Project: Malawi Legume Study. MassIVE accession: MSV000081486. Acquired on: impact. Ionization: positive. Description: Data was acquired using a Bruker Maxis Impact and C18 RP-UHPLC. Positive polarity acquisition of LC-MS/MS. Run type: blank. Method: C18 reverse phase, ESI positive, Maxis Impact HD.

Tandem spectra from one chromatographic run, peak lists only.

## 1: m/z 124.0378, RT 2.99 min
(84.0486 1000)
(113.9643 655)
(107.0555 621)
(90.9475 552)

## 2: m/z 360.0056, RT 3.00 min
(163.0771 1000)
(199.9993 117)
(254.9263 101)
(105.0315 98)
(208.1726 66)
(304.0927 66)
(339.2314 64)
(228.9460 61)
(278.0284 61)
(195.0434 59)
(201.1200 59)
(280.9189 59)
(322.1199 59)
(221.9929 56)
(339.1944 53)
(284.9230 48)
(80.9467 45)
(315.1533 45)
(272.0237 43)

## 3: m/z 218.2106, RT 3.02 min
(105.0324 1000)
(215.0232 369)
(218.2082 341)
(195.0491 249)
(204.0471 196)
(198.0125 189)
(160.9857 132)
(195.0013 101)
(195.2419 98)
(76.0218 88)
(213.0263 88)
(178.9996 85)
(203.0949 82)
(77.0367 73)
(204.1130 73)
(175.0915 69)
(196.0531 69)
(201.1459 69)
(110.0212 66)
(161.0698 66)
(162.1153 66)
(176.9743 66)
(184.9678 63)
(198.1183 63)
(216.0272 63)
(197.0053 57)
(213.0030 50)

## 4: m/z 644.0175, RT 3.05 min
(644.0118 1000)
(553.4813 110)
(149.0577 90)
(334.1021 85)
(337.1050 85)
(241.0434 83)
(327.1236 78)
(641.0125 76)
(286.9742 67)
(456.9782 67)
(603.0270 67)
(178.9969 62)
(342.1503 62)
(622.0200 62)
(512.9973 60)
(506.3120 57)
(334.9775 55)
(337.0826 55)
(406.9866 55)
(490.7292 55)
(439.1487 53)
(266.0437 51)
(392.0960 51)
(429.7277 51)
(520.7486 51)
(528.7698 51)
(536.4816 51)
(592.0696 51)
(432.9364 48)
(483.2141 48)
(497.9131 48)
(178.9754 46)
(245.0053 44)
(338.1073 44)
(560.1895 44)
(401.0683 41)

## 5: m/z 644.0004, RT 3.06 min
(149.0620 1000)
(640.9976 967)
(334.0934 917)
(337.1071 800)
(215.0283 767)
(315.1244 750)
(428.8841 634)
(582.0162 534)
(304.0139 500)
(511.0756 500)
(262.9741 483)
(256.1264 467)
(241.0396 450)
(336.0979 450)
(610.5052 450)
(197.0126 417)
(247.0199 417)
(332.7982 417)
(517.9894 417)
(641.5155 417)
(401.0546 383)
(448.1412 383)
(326.1649 367)
(382.9833 367)
(530.9421 367)
(537.9411 367)
(612.2412 367)
(455.9789 350)
(505.7733 350)
(575.0413 350)
(280.1136 333)
(316.1258 333)
(335.0131 333)
(389.0478 333)
(457.1508 333)
(152.0836 317)

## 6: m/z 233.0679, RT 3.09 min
(215.0215 1000)
(105.0307 694)
(194.0057 472)
(218.0660 472)
(186.9863 445)
(124.0840 417)
(178.1340 389)
(189.1268 389)
(177.0029 375)
(209.0563 375)
(125.0278 333)
(162.0803 319)
(170.0586 305)
(150.9820 278)
(226.0382 278)
(174.0358 250)
(192.9795 250)

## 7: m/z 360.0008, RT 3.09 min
(163.0742 1000)
(164.0799 149)
(333.2105 105)
(105.0309 93)
(266.0028 67)
(163.0497 55)
(172.9481 55)
(97.0650 53)
(121.0638 51)
(309.9093 51)
(109.1039 49)
(179.0148 49)
(298.9074 49)
(163.0280 48)
(203.0601 48)
(241.0230 48)
(106.0411 46)
(123.0844 44)
(175.0825 42)
(179.0712 38)
(330.0061 38)
(332.2142 38)
(177.0194 34)
(273.9561 34)
(274.9505 34)
(279.1624 34)

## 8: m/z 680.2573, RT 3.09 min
(365.1344 1000)
(337.1042 582)
(366.1341 209)
(338.1070 151)
(622.0298 83)
(339.1105 55)
(367.1474 52)
(365.0554 41)
(460.9898 33)
(328.9972 32)
(378.1064 29)
(445.2313 29)
(513.7077 29)
(250.0647 28)
(628.4780 26)
(163.0748 24)
(316.0947 24)
(362.2526 24)
(425.4699 24)
(536.9752 24)
(580.1276 22)
(363.3355 21)
(371.0771 21)
(539.8949 21)
(594.8201 21)
(433.4781 20)
(475.0280 20)
(536.7384 20)
(580.9159 20)

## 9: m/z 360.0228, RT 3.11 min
(163.0734 1000)
(105.0310 217)
(164.0781 162)
(106.0428 94)
(119.0853 85)
(298.7095 85)
(316.8930 77)
(94.9830 70)
(286.9395 70)
(348.9677 70)
(215.0573 68)
(285.9521 68)
(358.1757 63)
(217.0820 60)
(337.3973 60)
(177.0152 53)
(197.0582 53)
(251.9315 53)
(279.0938 53)
(135.0053 48)
(350.0153 48)
(289.0493 46)
(131.0655 43)
(275.0324 41)
(285.1201 39)
(358.0377 39)

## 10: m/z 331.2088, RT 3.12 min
(149.0592 1000)
(331.2093 202)
(150.0627 102)
(105.0308 24)
(329.1944 24)

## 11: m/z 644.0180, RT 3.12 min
(150.0628 1000)
(259.0730 948)
(622.0385 872)
(628.8638 846)
(564.0027 820)
(602.0082 795)
(492.9680 769)
(374.8543 743)
(251.9360 718)
(234.8930 693)
(535.0464 666)
(536.9521 666)
(184.0334 641)
(291.0746 616)
(531.0190 616)
(583.9774 616)
(281.0530 564)
(349.1399 564)
(542.5473 564)
(529.9040 539)
(581.9785 539)
(623.1149 539)
(171.0869 513)
(249.0506 513)
(271.0609 513)
(331.9527 513)
(333.1531 513)
(599.8691 513)
(161.9968 487)
(300.9228 487)
(304.7661 487)
(342.9235 487)
(406.7894 487)
(509.0132 487)
(338.9494 461)
(428.0123 461)

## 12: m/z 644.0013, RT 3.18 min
(644.0109 1000)
(641.0007 141)
(433.1727 133)
(149.0597 127)
(480.5377 104)
(602.0280 104)
(369.8736 102)
(622.0236 99)
(300.9906 93)
(331.2261 93)
(457.9758 90)
(603.0170 90)
(218.9224 88)
(280.9565 85)
(494.9653 79)
(230.9204 76)
(277.1713 76)
(571.1351 76)
(268.9408 71)
(305.1329 71)
(411.3364 71)
(561.1395 71)
(599.1073 71)
(416.0857 68)
(441.1791 68)
(486.1310 68)
(373.9549 65)
(554.2955 65)
(413.0123 62)
(493.0428 62)
(582.0216 62)
(115.0877 56)
(333.1350 56)
(475.1108 56)
(517.9881 56)
(337.1017 54)

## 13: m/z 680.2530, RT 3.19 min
(365.1342 1000)
(337.1033 554)
(366.1368 229)
(339.1031 51)
(338.1068 49)
(366.0904 35)
(541.6810 29)
(311.9383 28)
(170.9553 26)
(371.1437 26)
(363.1662 24)
(306.9513 24)
(461.1817 22)
(316.8393 21)
(585.0690 20)

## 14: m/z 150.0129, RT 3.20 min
(105.0340 1000)
(150.0141 335)
(146.9972 130)
(77.0394 123)
(112.0279 119)
(99.0044 115)
(106.0389 100)
(137.0319 100)
(146.0285 97)
(116.0011 82)
(107.0409 74)

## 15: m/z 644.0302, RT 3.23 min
(337.1032 1000)
(641.0162 808)
(320.0923 671)
(215.0266 548)
(415.0146 521)
(431.1137 507)
(582.1454 466)
(252.0577 439)
(372.9228 411)
(394.9358 411)
(285.0586 384)
(149.0601 370)
(287.0669 356)
(589.3391 356)
(170.0976 343)
(266.9821 343)
(316.8889 343)
(441.1729 343)
(470.8956 343)
(534.9462 343)
(459.0218 329)
(575.0709 329)
(231.0790 315)
(528.8981 315)
(579.0453 315)
(333.0685 301)
(376.9460 301)
(437.5269 301)
(353.8675 274)
(455.0437 274)
(634.4030 260)
(475.8598 247)
(610.3104 247)
(641.3471 247)
(215.0580 233)
(543.0053 233)

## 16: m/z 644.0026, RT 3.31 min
(644.0122 1000)
(641.0047 284)
(149.0593 209)
(337.1029 135)
(641.5012 132)
(392.0167 125)
(511.1244 118)
(536.6307 115)
(329.2015 112)
(357.2449 112)
(535.8268 98)
(600.0494 98)
(622.1693 95)
(217.9317 91)
(343.9404 88)
(368.8872 84)
(331.0056 81)
(429.1077 81)
(622.0264 81)
(641.3671 81)
(274.9200 78)
(326.8873 78)
(334.0936 78)
(351.0871 78)
(292.9709 74)
(562.0072 74)
(375.2597 71)
(455.9891 71)
(642.2099 71)
(173.9641 68)
(409.0218 68)
(543.9953 68)
(602.0969 68)
(627.3243 68)
(642.0310 68)
(173.0216 64)

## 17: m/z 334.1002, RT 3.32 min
(149.0588 1000)
(150.0623 174)
(105.0335 63)
(334.1037 28)
(131.0057 22)

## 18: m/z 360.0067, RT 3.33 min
(163.0729 1000)
(105.0362 195)
(250.0090 130)
(317.0774 126)
(164.0770 123)
(228.9446 109)
(175.0337 99)
(149.0594 92)
(244.9150 92)
(357.2695 92)
(270.9431 78)
(288.0260 78)
(262.8450 75)
(266.1221 72)
(121.0297 68)
(184.0969 65)
(280.9308 65)
(295.1283 65)
(337.1974 65)
(283.0953 61)
(304.0346 61)
(164.9876 58)
(204.1188 58)
(273.0788 58)
(241.9461 55)
(324.1633 55)

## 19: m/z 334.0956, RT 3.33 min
(149.0586 1000)
(150.0626 197)
(105.0329 123)
(246.8617 31)
(310.9870 29)
(288.0742 25)
(205.0054 23)
(177.9989 22)
(319.0729 20)

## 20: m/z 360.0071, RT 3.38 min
(163.0744 1000)
(164.0760 177)
(296.0272 152)
(272.0941 101)
(256.9868 94)
(325.1167 91)
(105.0343 88)
(247.0874 88)
(330.0923 88)
(290.0068 79)
(340.9769 79)
(245.1167 76)
(331.8918 73)
(178.9698 70)
(188.9407 70)
(241.9836 67)
(155.1040 58)
(212.1076 58)
(212.9609 58)
(278.9758 58)
(358.1796 58)
(215.0451 55)
(246.0682 55)
(269.0365 55)
(254.9369 52)

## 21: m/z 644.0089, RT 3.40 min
(644.0157 1000)
(641.0056 106)
(149.0606 101)
(337.1029 95)
(503.9812 95)
(331.1513 90)
(271.0177 83)
(582.0278 83)
(126.0251 80)
(641.3614 78)
(498.0586 70)
(203.0491 68)
(366.1377 68)
(272.9419 65)
(421.1327 65)
(501.1790 65)
(622.9253 65)
(232.9467 63)
(424.8181 63)
(451.2806 63)
(220.9456 60)
(622.8260 60)
(308.8716 58)
(395.4638 58)
(312.0822 55)
(315.1205 55)
(327.0484 55)
(341.0300 55)
(389.0909 55)
(275.0094 53)
(571.8115 53)
(601.9982 53)
(607.0361 53)
(618.0781 53)
(179.0034 50)
(478.0018 50)

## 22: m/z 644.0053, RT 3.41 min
(644.0063 1000)
(149.0556 128)
(369.8798 95)
(410.9810 78)
(452.9358 76)
(602.0312 76)
(330.9925 74)
(641.0199 74)
(229.1556 67)
(334.0987 67)
(422.0928 67)
(426.9256 65)
(623.5584 65)
(399.0876 63)
(412.9356 61)
(537.9986 61)
(635.4752 61)
(331.2126 59)
(585.7797 59)
(487.0789 57)
(579.9649 57)
(243.1623 55)
(501.9604 55)
(595.1233 55)
(337.1055 53)
(640.9876 53)
(641.3619 53)
(246.8775 50)
(521.0922 50)
(562.8676 50)
(117.0558 46)
(561.1320 46)
(571.9291 46)
(617.9619 46)
(622.0276 46)
(601.9944 44)

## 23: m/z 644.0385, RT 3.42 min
(499.7390 1000)
(149.0580 792)
(573.0099 662)
(337.1033 546)
(327.2065 481)
(510.7678 442)
(575.6198 442)
(389.0923 416)
(302.9660 390)
(216.9848 377)
(306.0806 377)
(404.9128 377)
(563.0350 377)
(267.0498 364)
(641.1234 364)
(253.0639 351)
(452.2072 351)
(391.0776 325)
(436.0002 325)
(520.3000 325)
(602.0193 325)
(641.5234 312)
(150.0633 299)
(254.9317 299)
(361.0118 299)
(556.1611 299)
(219.0164 286)
(332.1082 286)
(371.9676 286)
(636.7113 286)
(298.8591 260)
(330.2030 260)
(389.0439 260)
(544.9938 260)
(258.9087 247)
(482.9257 247)

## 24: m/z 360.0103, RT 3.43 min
(163.0753 1000)
(105.0343 380)
(165.0818 117)
(307.9021 117)
(164.0820 113)
(287.0196 100)
(331.9571 100)
(321.2956 83)
(92.9638 80)
(163.0440 80)
(217.0403 80)
(220.9717 80)
(270.8735 80)
(215.0224 73)
(358.0100 73)
(202.9111 70)
(225.1005 67)
(228.0983 67)
(231.9532 67)
(230.0135 63)
(263.1995 60)
(285.1717 60)
(113.0548 57)
(267.1986 53)
(288.8961 53)

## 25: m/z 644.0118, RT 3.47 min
(644.0076 1000)
(337.1066 162)
(279.9647 129)
(602.0346 129)
(530.9462 123)
(145.0159 97)
(178.9358 94)
(494.6868 94)
(541.0185 94)
(565.9753 94)
(575.0228 94)
(618.9715 94)
(641.3560 87)
(190.0385 84)
(288.9280 84)
(498.9926 81)
(214.9548 78)
(430.9927 78)
(196.8911 74)
(228.0622 74)
(247.0688 74)
(367.1722 74)
(411.0370 74)
(558.3069 74)
(226.9818 71)
(339.0096 71)
(642.4182 65)
(464.1572 61)
(562.8589 61)
(344.9875 58)
(328.1856 55)
(365.1329 55)
(389.0903 55)
(461.0543 55)
(480.9506 55)
(556.7949 55)

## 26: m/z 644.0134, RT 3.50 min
(644.0128 1000)
(274.9391 139)
(149.0624 108)
(483.4233 97)
(396.0541 94)
(203.0820 89)
(561.2671 89)
(393.9973 83)
(425.8335 83)
(602.0066 83)
(115.9572 80)
(332.1529 80)
(384.8157 80)
(389.0747 80)
(334.0950 78)
(510.4975 75)
(178.9999 69)
(404.8304 69)
(444.1066 69)
(642.3665 66)
(215.0237 64)
(609.8334 64)
(642.0560 64)
(335.0885 61)
(337.0993 61)
(395.9307 61)
(525.3401 61)
(561.9615 61)
(640.9913 61)
(327.1391 50)
(352.9960 50)
(496.9749 47)
(315.1299 44)
(544.0019 44)
(641.3637 44)

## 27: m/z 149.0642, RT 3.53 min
(105.0326 1000)
(106.0353 208)
(114.0919 80)
(78.0416 57)
(113.9638 57)
(99.0564 52)

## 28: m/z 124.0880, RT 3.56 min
(124.0887 1000)
(114.9819 66)
(81.0676 64)
(84.0543 44)
(102.9689 38)

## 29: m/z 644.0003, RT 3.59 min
(337.0991 1000)
(641.0295 937)
(153.0259 778)
(326.1661 603)
(455.9912 572)
(149.0592 540)
(348.9076 508)
(504.8393 476)
(126.0601 445)
(297.9881 445)
(641.3426 445)
(255.1222 429)
(361.6821 429)
(602.0159 429)
(155.1150 413)
(179.0065 397)
(233.0875 397)
(250.0638 381)
(347.0992 381)
(139.0758 365)
(259.1013 365)
(407.0478 365)
(465.9390 365)
(515.0482 365)
(164.8974 349)
(205.0724 349)
(367.1516 349)
(623.8456 349)
(641.5191 349)
(307.9922 333)
(325.9504 333)
(589.0392 333)
(288.9665 317)
(397.9863 317)
(160.9872 302)
(445.1197 302)

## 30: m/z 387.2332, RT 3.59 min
(387.2379 1000)
(110.0675 145)
(120.0745 124)
(321.0714 120)
(345.2062 111)
(123.0458 107)
(308.1831 103)
(370.9325 98)
(178.9909 94)
(181.1216 94)
(334.0967 94)
(339.1524 94)
(163.0672 90)
(234.1755 90)
(242.1682 85)
(271.0426 85)
(80.9367 81)
(307.0750 81)
(337.1540 81)
(378.9782 81)
(204.9527 77)
(225.0710 77)
(262.9776 77)
(336.9172 77)
(149.0566 73)
(215.0273 68)
(293.9904 68)
(371.0853 68)

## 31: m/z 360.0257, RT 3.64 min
(163.0748 1000)
(105.0325 326)
(164.0813 165)
(249.0699 100)
(333.2504 89)
(281.0013 80)
(290.1479 78)
(357.3770 74)
(217.0916 72)
(238.0649 72)
(233.9641 70)
(86.0960 65)
(233.1246 59)
(270.9695 57)
(141.0533 54)
(142.0508 52)
(177.0170 50)
(137.0956 48)
(235.1171 46)
(235.8587 41)
(269.9729 39)
(313.8655 39)
(263.0294 37)
(312.9346 37)
(313.2106 37)
(247.0136 35)
(295.1231 35)

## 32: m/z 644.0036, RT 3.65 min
(644.0101 1000)
(149.0581 174)
(641.0126 140)
(308.1393 134)
(337.0996 134)
(591.5117 122)
(523.0519 116)
(399.0829 110)
(265.9447 105)
(622.0303 105)
(366.9792 102)
(468.0227 99)
(543.4993 99)
(212.9407 93)
(361.0038 87)
(389.1005 87)
(439.0385 87)
(594.1193 84)
(641.9960 81)
(236.9760 78)
(333.1685 78)
(151.9500 76)
(365.1415 76)
(607.8759 76)
(483.1794 73)
(596.9409 70)
(190.9158 67)
(533.8222 67)
(559.0157 67)
(572.1997 67)
(247.0283 64)
(615.4587 64)
(641.3322 64)
(253.0731 61)
(333.2094 61)
(443.0473 61)

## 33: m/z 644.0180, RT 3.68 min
(644.0121 1000)
(641.5081 158)
(332.1440 105)
(194.9820 100)
(337.0982 83)
(422.0060 78)
(602.0161 75)
(228.8934 73)
(283.0730 73)
(380.0280 73)
(603.9987 73)
(245.0315 71)
(520.1105 71)
(134.9240 68)
(352.8213 68)
(399.0730 68)
(641.0052 68)
(578.5126 63)
(603.0170 63)
(265.0322 61)
(361.1653 61)
(457.9753 61)
(150.0993 56)
(208.8986 56)
(261.1053 56)
(221.0178 54)
(350.0090 54)
(389.9477 54)
(506.0265 54)
(637.9798 54)
(327.1280 51)
(369.2004 51)
(455.0864 51)
(477.4588 51)
(223.0133 49)
(339.1063 49)

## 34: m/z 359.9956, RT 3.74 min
(163.0746 1000)
(105.0345 123)
(343.0096 83)
(358.1283 72)
(107.9642 67)
(149.0564 67)
(237.1147 67)
(245.0871 64)
(249.9386 64)
(135.0567 62)
(193.1570 62)
(175.0968 59)
(234.0100 59)
(106.0369 56)
(167.0743 54)
(187.0183 54)
(317.0018 54)
(191.0240 51)
(84.0243 46)
(164.0681 46)
(355.9532 46)
(358.2586 46)

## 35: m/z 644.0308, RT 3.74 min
(149.0580 1000)
(245.0744 746)
(490.5715 727)
(382.3765 673)
(640.9861 673)
(334.0968 655)
(596.6525 582)
(602.0253 582)
(613.1644 582)
(178.0813 564)
(276.0356 545)
(333.1260 545)
(392.7412 545)
(187.0276 527)
(514.3601 527)
(469.7960 509)
(575.1107 509)
(267.1082 491)
(407.2576 473)
(552.9931 473)
(427.7670 455)
(620.7664 455)
(284.9857 436)
(403.0551 436)
(538.8591 436)
(230.1145 418)
(298.9126 418)
(316.9377 418)
(414.1081 418)
(448.1586 418)
(509.9576 418)
(637.8793 418)
(274.1831 400)
(406.9044 400)
(470.4885 400)
(565.3035 400)

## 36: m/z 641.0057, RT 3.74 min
(337.1065 1000)
(427.0431 605)
(602.0230 526)
(315.1379 513)
(294.9830 447)
(364.8548 395)
(455.9987 395)
(491.0618 395)
(466.9632 382)
(479.9673 382)
(310.9276 368)
(542.9156 368)
(258.0627 342)
(399.9470 342)
(494.2838 329)
(399.1074 316)
(486.4938 316)
(527.7784 316)
(615.5709 316)
(204.8553 303)
(295.9929 303)
(420.2038 303)
(486.9499 303)
(554.6833 303)
(618.0292 303)
(165.0498 290)
(307.9410 290)
(338.1031 290)
(338.9095 290)
(389.1038 290)
(396.2947 290)
(562.8803 290)
(572.8047 290)
(249.0414 276)
(294.0730 276)
(340.0055 276)

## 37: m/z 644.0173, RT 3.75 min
(644.0093 1000)
(337.1132 135)
(149.0572 113)
(602.0606 105)
(538.5837 95)
(315.1224 84)
(360.8427 84)
(493.9671 72)
(407.0568 69)
(324.1203 66)
(338.1077 66)
(442.9755 66)
(638.8485 66)
(304.9461 64)
(363.2181 64)
(600.8991 64)
(289.1047 61)
(350.8607 61)
(462.9426 61)
(135.0027 59)
(329.9683 59)
(331.0493 59)
(496.9123 59)
(641.0008 59)
(490.0994 56)
(576.9992 56)
(641.5037 56)
(184.9291 51)
(335.1734 51)
(489.5762 51)
(581.9680 51)
(290.8860 46)
(306.9332 46)
(310.8845 46)
(408.9572 46)
(560.1047 46)

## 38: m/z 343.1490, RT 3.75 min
(163.0743 1000)
(164.0791 253)
(105.0366 187)
(173.0360 55)
(177.9458 48)
(293.1228 47)
(105.0180 43)
(274.9797 42)
(165.0027 40)
(284.0275 40)
(262.1032 38)
(289.0648 37)
(141.9550 35)
(95.0133 31)
(150.8973 30)
(162.9774 29)
(310.9052 29)
(299.1166 26)
(162.0771 25)
(177.0560 25)
(184.0934 23)
(291.9543 23)
(298.9148 23)
(321.0656 22)
(205.0103 21)
(258.9936 21)

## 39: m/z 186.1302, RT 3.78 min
(163.1150 1000)
(181.1275 248)
(186.1292 231)
(145.0189 149)
(177.0156 145)
(97.9979 106)
(145.1026 102)
(118.9816 99)
(164.1187 99)
(102.9695 96)
(146.0108 96)
(170.1037 86)
(125.1367 76)
(181.0848 76)
(79.0219 73)
(168.0981 66)
(118.9214 63)
(84.9578 56)
(163.9066 53)
(174.9898 53)

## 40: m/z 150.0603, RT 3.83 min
(150.0623 1000)
(105.0333 985)
(106.0371 210)
(128.0164 91)
(91.1105 77)
(93.0362 77)
(146.0291 66)
(99.0011 63)
